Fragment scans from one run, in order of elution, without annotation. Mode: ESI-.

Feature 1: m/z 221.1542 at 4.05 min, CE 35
69.034:1 71.049:1 103.980:1 110.991:1 121.028:1 127.075:1 164.084:1 207.139:1 221.154:100

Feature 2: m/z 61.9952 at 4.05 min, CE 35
60.992:1 61.987:100 61.995:40

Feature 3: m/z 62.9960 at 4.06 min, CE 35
62.996:100

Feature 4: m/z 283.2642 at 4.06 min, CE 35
108.995:4 283.264:100

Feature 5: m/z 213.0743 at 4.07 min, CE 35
63.961:9 64.969:20 65.968:1 92.049:3 93.053:3 136.043:3 137.046:2 141.001:3 142.004:5 147.100:7 148.112:2 149.116:12 157.015:2 213.078:100

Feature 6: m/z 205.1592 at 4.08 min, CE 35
56.995:1 166.054:2 189.128:1 205.159:100

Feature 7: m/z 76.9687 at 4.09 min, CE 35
59.966:3 59.984:2 76.969:100

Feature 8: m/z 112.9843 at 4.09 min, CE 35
55.075:2 68.995:100 71.022:2 83.951:4 83.956:6 100.074:2 107.910:2 112.984:5

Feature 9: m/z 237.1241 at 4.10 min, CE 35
73.983:1 83.089:1 150.128:1 193.134:7 237.124:100

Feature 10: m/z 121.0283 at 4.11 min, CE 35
50.969:11 65.997:85 93.033:83 95.941:12 121.028:100

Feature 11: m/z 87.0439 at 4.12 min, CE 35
54.242:2 54.656:2 61.812:2 63.270:2 68.262:2 68.334:2 68.348:2 68.418:2 74.367:2 74.449:2 74.463:2 77.075:2 77.124:2 87.044:100

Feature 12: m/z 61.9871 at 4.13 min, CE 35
60.992:1 61.987:100 61.995:43

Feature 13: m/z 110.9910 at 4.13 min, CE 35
81.952:74 81.960:10 82.960:3 110.991:100

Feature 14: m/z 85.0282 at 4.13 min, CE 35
58.037:5 85.028:100

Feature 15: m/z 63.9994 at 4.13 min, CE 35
54.110:3 57.765:3 64.000:100

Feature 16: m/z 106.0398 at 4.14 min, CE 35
59.995:1 64.018:11 65.013:14 106.040:100

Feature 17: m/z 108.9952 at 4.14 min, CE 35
79.956:78 80.964:4 108.995:100

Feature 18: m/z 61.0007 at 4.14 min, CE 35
60.992:100

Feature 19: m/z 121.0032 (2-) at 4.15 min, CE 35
61.748:16 65.997:86 71.231:13 74.335:13 85.104:15 93.033:100 94.992:14 118.062:15 121.003:17 140.212:13 200.919:15 205.131:16 218.317:66 220.223:14

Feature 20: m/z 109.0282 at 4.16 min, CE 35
79.956:100 80.964:5

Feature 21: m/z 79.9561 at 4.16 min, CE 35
79.956:100

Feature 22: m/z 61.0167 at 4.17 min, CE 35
60.992:100

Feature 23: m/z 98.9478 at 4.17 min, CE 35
82.953:3 98.948:100

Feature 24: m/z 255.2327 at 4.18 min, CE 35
108.995:3 220.085:1 255.233:100

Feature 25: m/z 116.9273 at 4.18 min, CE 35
57.033:1 73.028:2 99.008:1 99.925:19 116.927:100

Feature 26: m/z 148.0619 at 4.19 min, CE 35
54.902:4 74.010:5 79.956:7 108.995:100 133.039:10 134.036:11 134.042:34

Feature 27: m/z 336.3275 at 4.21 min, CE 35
58.029:5 79.074:2 81.062:2 89.013:2 108.995:4 144.102:2 187.999:2 247.220:1 274.881:2 277.294:1 318.888:3 336.327:100

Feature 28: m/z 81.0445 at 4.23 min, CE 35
64.018:5 65.013:17 81.045:100

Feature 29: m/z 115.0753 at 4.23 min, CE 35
71.013:7 71.049:12 73.040:7 73.874:3 73.893:4 74.016:4 86.962:3 94.022:3 97.930:9 115.075:100

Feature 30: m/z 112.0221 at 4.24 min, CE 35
51.935:6 68.995:30 81.952:34 93.059:7 112.022:100

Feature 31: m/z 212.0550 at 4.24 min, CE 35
63.961:53 64.969:100 92.049:30 93.033:3 134.027:4 136.043:24 141.001:39 146.097:36 148.112:60 156.012:19

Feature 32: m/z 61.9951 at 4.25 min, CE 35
60.992:1 61.987:100 61.995:41

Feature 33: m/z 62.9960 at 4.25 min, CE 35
62.996:100

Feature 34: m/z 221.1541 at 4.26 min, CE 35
65.063:1 121.028:1 134.036:1 164.084:1 207.139:1 221.154:100

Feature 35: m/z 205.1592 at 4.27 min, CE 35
56.995:1 166.054:2 189.128:1 205.159:100

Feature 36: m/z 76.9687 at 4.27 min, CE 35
59.966:3 59.984:3 76.969:100

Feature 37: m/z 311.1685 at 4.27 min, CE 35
68.066:1 74.022:1 74.035:1 79.956:1 125.166:1 166.053:1 183.011:16 184.019:3 184.028:1 188.938:1 197.027:1 216.009:1 216.225:1 311.169:100

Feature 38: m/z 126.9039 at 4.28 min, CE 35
126.904:100

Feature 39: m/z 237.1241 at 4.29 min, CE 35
75.054:1 91.931:1 150.128:1 179.107:1 188.819:1 193.134:8 207.805:1 237.124:100

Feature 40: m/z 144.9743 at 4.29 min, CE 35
50.080:13 67.999:16 80.884:16 118.040:100

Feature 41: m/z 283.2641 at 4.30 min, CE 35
108.995:1 283.264:100

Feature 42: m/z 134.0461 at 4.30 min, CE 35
65.013:1 92.024:4 107.035:20 134.046:100

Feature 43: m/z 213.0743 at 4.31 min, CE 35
63.961:10 64.969:21 65.968:2 92.049:3 93.053:4 136.043:3 137.046:2 141.001:3 142.004:5 147.100:8 148.112:2 149.116:12 157.015:2 213.078:100

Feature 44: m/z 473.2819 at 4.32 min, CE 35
108.995:1 146.139:1 166.054:1 187.999:1 205.160:8 227.031:1 267.116:1 313.936:1 448.021:1 457.251:3 473.283:100

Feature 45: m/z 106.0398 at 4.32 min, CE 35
59.995:1 62.936:1 62.969:1 64.018:10 65.013:14 85.099:1 106.040:100

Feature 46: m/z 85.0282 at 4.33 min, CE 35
50.907:4 53.894:4 53.993:4 74.005:5 85.028:100

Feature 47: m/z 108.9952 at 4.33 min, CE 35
79.956:77 80.964:3 108.995:100

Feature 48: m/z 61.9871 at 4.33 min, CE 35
60.992:1 61.987:100 61.995:42

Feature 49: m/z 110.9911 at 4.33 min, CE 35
81.952:82 81.960:11 82.960:4 110.991:100

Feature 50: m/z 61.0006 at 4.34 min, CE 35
60.992:100

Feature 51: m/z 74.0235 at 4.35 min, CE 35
57.992:3 59.994:1 74.024:100

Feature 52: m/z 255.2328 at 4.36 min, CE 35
108.995:2 255.233:100

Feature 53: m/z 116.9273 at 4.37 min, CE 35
57.033:1 73.028:2 73.969:1 74.034:1 74.061:1 90.009:1 95.120:1 99.925:21 116.927:100

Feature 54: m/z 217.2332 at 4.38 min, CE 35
73.904:6 80.923:7 112.126:6 121.923:5 126.904:100 127.872:6 129.952:6 205.157:5 207.171:5

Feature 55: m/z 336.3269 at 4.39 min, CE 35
58.029:5 66.964:1 73.939:1 80.896:2 91.922:2 108.995:2 120.837:1 187.999:3 235.107:1 318.887:2 331.864:2 336.328:100

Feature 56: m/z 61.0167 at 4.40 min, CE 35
60.992:100

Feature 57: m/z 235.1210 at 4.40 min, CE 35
149.097:1 177.091:34 190.100:3 203.071:1 207.139:4 216.103:1 217.087:5 217.111:4 218.095:13 220.098:5 220.147:2 235.121:100

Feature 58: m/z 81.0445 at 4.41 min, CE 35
64.018:5 65.013:19 81.045:100

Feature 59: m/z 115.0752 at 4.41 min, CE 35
67.982:3 71.013:10 71.049:9 73.039:4 74.016:4 79.966:4 97.930:6 115.075:100

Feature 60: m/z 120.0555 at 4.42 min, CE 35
65.052:4 73.881:3 73.927:4 79.029:7 83.011:4 120.056:100

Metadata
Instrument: Q Exactive
Sample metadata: run type: standard; method: HILIC negative mode DDA; material: standard mix of compounds in water; sample source: Standards; chromatography: HILIC; SeQuant ZIC- pHILIC (150 x 2.1mm,5um)
Study: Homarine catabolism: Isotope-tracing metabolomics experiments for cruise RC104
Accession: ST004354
